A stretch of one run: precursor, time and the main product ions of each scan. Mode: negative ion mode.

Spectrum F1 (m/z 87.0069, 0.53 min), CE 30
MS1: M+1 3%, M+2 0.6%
below 10%: 54.9872 / 59.0121. 10-50%: 69.0300. above 50% of base peak: 87.0069.

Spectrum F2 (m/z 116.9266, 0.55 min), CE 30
below 10%: 99.0069. 10-50%: 73.0277 / 99.9239. above 50% of base peak: 116.9266.

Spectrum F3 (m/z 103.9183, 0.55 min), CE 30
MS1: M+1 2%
below 10%: 59.0120 / 72.9913 / 75.0069 / 87.9234. above 50% of base peak: 103.9183.

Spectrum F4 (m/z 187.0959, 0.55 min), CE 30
below 10%: 87.9237 / 97.0640 / 103.9182 / 116.9268 / 126.0989 / 143.8970 / 158.8911 / 159.8915. 10-50%: 61.9866 / 99.9240 / 115.9186 / 122.8923 / 125.8713 / 157.8612 / 159.8771. above 50% of base peak: 125.0953 / 141.8663 / 187.0959.

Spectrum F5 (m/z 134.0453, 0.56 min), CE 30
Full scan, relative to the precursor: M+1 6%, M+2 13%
10-50%: 92.0235 / 107.0344. above 50% of base peak: 134.0453.

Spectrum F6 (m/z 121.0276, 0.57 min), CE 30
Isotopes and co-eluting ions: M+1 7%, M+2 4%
below 10%: 66.0328 / 108.0198. 10-50%: 94.0279. above 50% of base peak: 121.0276.

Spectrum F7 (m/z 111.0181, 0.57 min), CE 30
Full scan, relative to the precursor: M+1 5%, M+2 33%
below 10%: 67.0171 / 67.0282 / 68.0124 / 101.8849. above 50% of base peak: 111.0181.

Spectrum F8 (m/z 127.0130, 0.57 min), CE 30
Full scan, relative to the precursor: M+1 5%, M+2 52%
below 10%: 64.0862 / 83.0487 / 84.0436 / 86.0225 / 91.0069. 10-50%: 82.0278. above 50% of base peak: 127.0129.

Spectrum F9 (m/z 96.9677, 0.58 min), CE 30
10-50%: 96.9675. above 50% of base peak: 78.9572.

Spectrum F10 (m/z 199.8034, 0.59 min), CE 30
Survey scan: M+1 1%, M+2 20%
below 10%: 61.9867 / 124.8895 / 125.8973 / 139.1111 / 155.8949 / 171.9025. 10-50%: 103.9182 / 143.9078 / 164.8344. above 50% of base peak: 162.8374 / 199.8034.

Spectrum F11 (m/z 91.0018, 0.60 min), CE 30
10-50%: 65.0127. above 50% of base peak: 62.9955.

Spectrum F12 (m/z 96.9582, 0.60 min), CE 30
above 50% of base peak: 78.9572 / 96.9583.

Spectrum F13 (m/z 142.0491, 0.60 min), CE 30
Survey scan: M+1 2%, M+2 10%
below 10%: 68.9283 / 71.0479 / 87.0802 / 99.0433 / 123.9001. 10-50%: 68.9249. above 50% of base peak: 142.0490.

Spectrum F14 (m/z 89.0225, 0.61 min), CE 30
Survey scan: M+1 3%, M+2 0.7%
below 10%: 71.0120 / 87.0069. 10-50%: 60.9913. above 50% of base peak: 89.0225.

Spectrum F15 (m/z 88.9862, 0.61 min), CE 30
below 10%: 59.0120 / 71.0121 / 87.0068. above 50% of base peak: 60.9913 / 88.9861.

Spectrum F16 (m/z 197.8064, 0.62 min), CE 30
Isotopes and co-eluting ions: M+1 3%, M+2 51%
below 10%: 122.8922 / 123.9000 / 153.8980 / 169.9059. 10-50%: 61.9866 / 103.9183 / 141.9107 / 160.8403. above 50% of base peak: 162.8373 / 197.8063.

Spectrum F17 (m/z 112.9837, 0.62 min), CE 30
below 10%: 68.9244 / 85.0277 / 112.9837. 10-50%: 69.0328. above 50% of base peak: 68.9939.

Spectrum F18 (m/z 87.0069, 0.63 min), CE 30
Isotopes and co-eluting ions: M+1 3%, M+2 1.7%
below 10%: 50.9900 / 55.9793 / 59.0120 / 60.9058 / 66.9560 / 69.0280 / 69.0319. above 50% of base peak: 87.0069.

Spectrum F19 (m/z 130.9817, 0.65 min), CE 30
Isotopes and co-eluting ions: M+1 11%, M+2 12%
below 10%: 69.0326 / 74.9919 / 85.0639 / 130.9818. 10-50%: 87.0433 / 103.9877. above 50% of base peak: 102.9868.

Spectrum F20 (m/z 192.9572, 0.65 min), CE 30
below 10%: 165.9630. 10-50%: 90.9317 / 192.9571. above 50% of base peak: 61.9866 / 164.9621.

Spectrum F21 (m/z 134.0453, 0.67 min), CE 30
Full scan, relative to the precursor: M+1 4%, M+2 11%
10-50%: 92.0235 / 107.0344. above 50% of base peak: 134.0453.

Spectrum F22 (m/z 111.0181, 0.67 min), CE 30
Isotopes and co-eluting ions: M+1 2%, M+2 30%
below 10%: 67.0169 / 67.0283 / 68.0123 / 71.0256 / 83.0119. above 50% of base peak: 111.0181.

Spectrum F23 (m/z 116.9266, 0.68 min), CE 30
below 10%: 67.9647 / 74.0229 / 99.0069. 10-50%: 73.0277 / 99.9239. above 50% of base peak: 116.9266.

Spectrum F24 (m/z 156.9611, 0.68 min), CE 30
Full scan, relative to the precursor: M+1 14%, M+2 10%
below 10%: 74.9920 / 84.9889 / 113.0591 / 114.0539 / 114.0907 / 116.0698 / 122.8919. 10-50%: 88.9862 / 89.0225 / 103.9874 / 125.8713 / 129.0024 / 129.9672. above 50% of base peak: 102.9868 / 128.9661 / 156.9611.

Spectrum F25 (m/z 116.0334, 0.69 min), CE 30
below 10%: 59.0121 / 74.0228 / 88.0385 / 98.0231 / 99.0068. 10-50%: 99.9239 / 116.0334. above 50% of base peak: 73.0277.

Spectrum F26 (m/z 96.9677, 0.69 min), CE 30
10-50%: 96.9675. above 50% of base peak: 78.9572.

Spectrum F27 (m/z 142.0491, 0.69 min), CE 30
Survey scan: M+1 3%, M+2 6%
below 10%: 69.9557 / 69.9590 / 70.1000. 10-50%: 99.0433. above 50% of base peak: 75.0070 / 142.0489.

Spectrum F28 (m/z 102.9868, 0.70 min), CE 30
below 10%: 73.0274. 10-50%: 59.0121 / 74.9601. above 50% of base peak: 57.0329 / 74.9920.

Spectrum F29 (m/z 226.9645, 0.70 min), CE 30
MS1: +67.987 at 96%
below 10%: 102.9869 / 114.9869 / 131.9826. 10-50%: 159.9778. above 50% of base peak: 130.9817 / 158.9767.

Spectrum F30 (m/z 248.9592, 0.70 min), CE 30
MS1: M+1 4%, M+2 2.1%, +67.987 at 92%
above 50% of base peak: 112.9837.

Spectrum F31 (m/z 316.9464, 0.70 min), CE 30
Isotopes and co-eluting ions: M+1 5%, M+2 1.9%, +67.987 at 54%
below 10%: 180.9713. above 50% of base peak: 112.9837.

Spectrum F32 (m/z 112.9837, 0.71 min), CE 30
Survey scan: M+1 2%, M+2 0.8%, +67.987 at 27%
10-50%: 68.9939 / 74.0057 / 78.0625 / 112.9837. above 50% of base peak: 84.9889.

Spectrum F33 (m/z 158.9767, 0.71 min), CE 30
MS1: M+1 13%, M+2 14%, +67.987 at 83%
below 10%: 86.9919 / 114.9868 / 158.9766. 10-50%: 102.9868 / 131.9827. above 50% of base peak: 130.9817.

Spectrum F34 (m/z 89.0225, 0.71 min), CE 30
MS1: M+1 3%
below 10%: 59.0119 / 71.0119 / 87.0068. 10-50%: 60.9913. above 50% of base peak: 89.0225.

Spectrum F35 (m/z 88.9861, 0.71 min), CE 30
below 10%: 59.0119. 10-50%: 67.9812 / 67.9851 / 71.0119 / 87.0070. above 50% of base peak: 60.9913 / 88.9861.

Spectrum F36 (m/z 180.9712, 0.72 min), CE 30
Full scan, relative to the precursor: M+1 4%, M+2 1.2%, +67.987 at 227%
above 50% of base peak: 112.9837.

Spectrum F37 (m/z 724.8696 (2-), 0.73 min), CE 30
below 10%: 452.9208. 10-50%: 180.9713 / 316.9464 / 384.9337. above 50% of base peak: 112.9837 / 248.9592.

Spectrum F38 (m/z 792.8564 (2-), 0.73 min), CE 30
below 10%: 520.9081 / 588.8947. 10-50%: 180.9713 / 384.9337 / 452.9210. above 50% of base peak: 112.9837 / 248.9592 / 316.9464.

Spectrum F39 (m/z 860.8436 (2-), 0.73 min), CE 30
below 10%: 588.8950 / 656.8828 / 724.8677. 10-50%: 180.9713 / 384.9336 / 452.9208 / 520.9076. above 50% of base peak: 248.9591 / 316.9463.

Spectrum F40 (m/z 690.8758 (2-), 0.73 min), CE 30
below 10%: 520.9080. 10-50%: 180.9713 / 316.9464 / 384.9336 / 452.9208. above 50% of base peak: 112.9837 / 248.9592.

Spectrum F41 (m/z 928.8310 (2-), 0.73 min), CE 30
below 10%: 656.8823 / 724.8694 / 792.8559 / 860.8438. 10-50%: 180.9713 / 384.9336 / 452.9208 / 520.9079 / 588.8951. above 50% of base peak: 248.9591 / 316.9463.

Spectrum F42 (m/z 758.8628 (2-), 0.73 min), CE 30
below 10%: 588.8950 / 656.8819. 10-50%: 180.9713 / 316.9463 / 384.9336 / 452.9210 / 520.9078. above 50% of base peak: 112.9837 / 248.9591.

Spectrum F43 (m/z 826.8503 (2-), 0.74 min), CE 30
below 10%: 249.9625 / 724.8694 / 792.8574. 10-50%: 180.9712 / 384.9336 / 452.9210 / 520.9075 / 588.8948 / 656.8824. above 50% of base peak: 248.9591 / 316.9463.

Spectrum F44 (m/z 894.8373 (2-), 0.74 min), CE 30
below 10%: 317.9498 / 860.8456 / 928.8319. 10-50%: 180.9712 / 384.9336 / 452.9207 / 520.9078 / 588.8948 / 656.8820 / 724.8693 / 792.8567. above 50% of base peak: 248.9591 / 316.9463.

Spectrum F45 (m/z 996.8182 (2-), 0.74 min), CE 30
below 10%: 724.8702 / 792.8567 / 860.8450 / 928.8329 / 996.8201. 10-50%: 180.9713 / 384.9336 / 452.9208 / 520.9079 / 588.8950 / 656.8826. above 50% of base peak: 248.9592 / 316.9464.

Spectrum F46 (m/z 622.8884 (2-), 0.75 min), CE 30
below 10%: 452.9197. 10-50%: 180.9713 / 248.9591 / 316.9464 / 384.9338. above 50% of base peak: 112.9837.

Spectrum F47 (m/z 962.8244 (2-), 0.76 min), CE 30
below 10%: 317.9504 / 996.8193 / 1064.8093. 10-50%: 180.9713 / 384.9337 / 452.9209 / 520.9077 / 588.8953 / 656.8823 / 724.8693 / 792.8574 / 860.8443 / 928.8320. above 50% of base peak: 248.9592 / 316.9464.

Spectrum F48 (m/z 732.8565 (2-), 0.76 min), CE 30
below 10%: 520.9079 / 588.8963. 10-50%: 180.9713 / 316.9464 / 384.9336 / 452.9211. above 50% of base peak: 112.9837 / 248.9592.

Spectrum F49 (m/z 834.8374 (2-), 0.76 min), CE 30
below 10%: 724.8696 / 792.8558. 10-50%: 180.9713 / 384.9336 / 452.9208 / 520.9077 / 588.8951 / 656.8817. above 50% of base peak: 248.9591 / 316.9464.

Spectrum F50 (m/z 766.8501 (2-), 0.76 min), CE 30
below 10%: 588.8954 / 656.8812. 10-50%: 180.9713 / 316.9463 / 384.9337 / 452.9207 / 520.9081. above 50% of base peak: 112.9837 / 248.9591.

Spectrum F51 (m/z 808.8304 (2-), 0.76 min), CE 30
below 10%: 520.9078. 10-50%: 180.9713 / 384.9337 / 452.9206. above 50% of base peak: 112.9837 / 248.9592 / 316.9464.

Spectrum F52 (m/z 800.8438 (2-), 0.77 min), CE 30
below 10%: 656.8824 / 724.8702. 10-50%: 180.9713 / 316.9463 / 384.9337 / 452.9208 / 520.9079 / 588.8949. above 50% of base peak: 112.9837 / 248.9591.

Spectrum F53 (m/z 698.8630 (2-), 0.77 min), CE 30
below 10%: 520.9079. 10-50%: 180.9713 / 316.9464 / 384.9338 / 452.9210. above 50% of base peak: 112.9837 / 248.9592.

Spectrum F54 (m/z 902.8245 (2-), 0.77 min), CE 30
below 10%: 249.9624 / 860.8447 / 928.8335. 10-50%: 180.9713 / 384.9337 / 452.9207 / 520.9080 / 588.8950 / 656.8821 / 724.8699 / 792.8563. above 50% of base peak: 248.9592 / 316.9464.

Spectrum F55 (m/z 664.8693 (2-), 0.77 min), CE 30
below 10%: 96.8335 / 452.9218 / 520.9086. 10-50%: 180.9712 / 248.9591 / 316.9463 / 384.9337. above 50% of base peak: 112.9837.

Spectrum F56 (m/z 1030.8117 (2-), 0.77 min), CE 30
10-50%: 180.9713 / 384.9339 / 452.9207 / 520.9078 / 526.8267 / 588.8952 / 594.8134 / 644.7906 / 656.8822 / 712.7769 / 724.8701 / 780.7647 / 792.8565 / 848.7518 / 860.8453 / 928.8292. above 50% of base peak: 248.9592 / 316.9464.

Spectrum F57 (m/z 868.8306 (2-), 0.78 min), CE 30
10-50%: 180.9713 / 384.9333 / 452.9216 / 460.8648 / 520.9075 / 596.8401 / 758.7388 / 808.7109 / 876.6981 / 944.6866 / 1012.6756 / 1080.6622 / 1108.6117 / 1148.6506 / 1216.6309 / 1284.6208. above 50% of base peak: 248.9592 / 316.9464.

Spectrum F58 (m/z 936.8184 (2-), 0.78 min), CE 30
10-50%: 180.9712 / 316.9458 / 808.7139 / 990.6450 / 1040.6263 / 1108.6089 / 1176.5968 / 1216.6348 / 1244.5844 / 1420.5913. above 50% of base peak: 248.9590 / 876.6984 / 944.6868 / 1012.6749 / 1080.6598 / 1148.6530 / 1284.6259 / 1352.6101.

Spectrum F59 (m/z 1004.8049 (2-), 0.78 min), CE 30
10-50%: 333.0578 / 708.6925 / 730.6708 / 798.6573 / 829.7164 / 843.6377 / 853.6559 / 872.6143 / 879.6726 / 890.6235 / 912.6501 / 1448.3192 / 1668.3274 / 1714.3088. above 50% of base peak: 690.6801 / 844.6697 / 866.6379 / 1646.3475.

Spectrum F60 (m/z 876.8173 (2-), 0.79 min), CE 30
10-50%: 566.7529 / 588.7141 / 650.6855 / 690.6638 / 706.6401 / 716.6794 / 776.6199 / 784.6625 / 830.6500 / 1284.3901 / 1342.3916 / 1410.3901 / 1456.3724. above 50% of base peak: 626.7075 / 694.6970 / 762.6840 / 872.6182 / 894.5871.

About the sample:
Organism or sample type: Homo sapiens
Study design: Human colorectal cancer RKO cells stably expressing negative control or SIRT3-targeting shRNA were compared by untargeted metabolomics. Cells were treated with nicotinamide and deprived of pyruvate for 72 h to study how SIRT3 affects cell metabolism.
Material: colorectal cancer cells
Time: 72 h pyruvate deprivation
Strain: RKO
Treatment: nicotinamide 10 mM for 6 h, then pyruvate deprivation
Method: negative mode, HSS T3 reversed phase
Genotype: wild type (negative control shRNA)
Study: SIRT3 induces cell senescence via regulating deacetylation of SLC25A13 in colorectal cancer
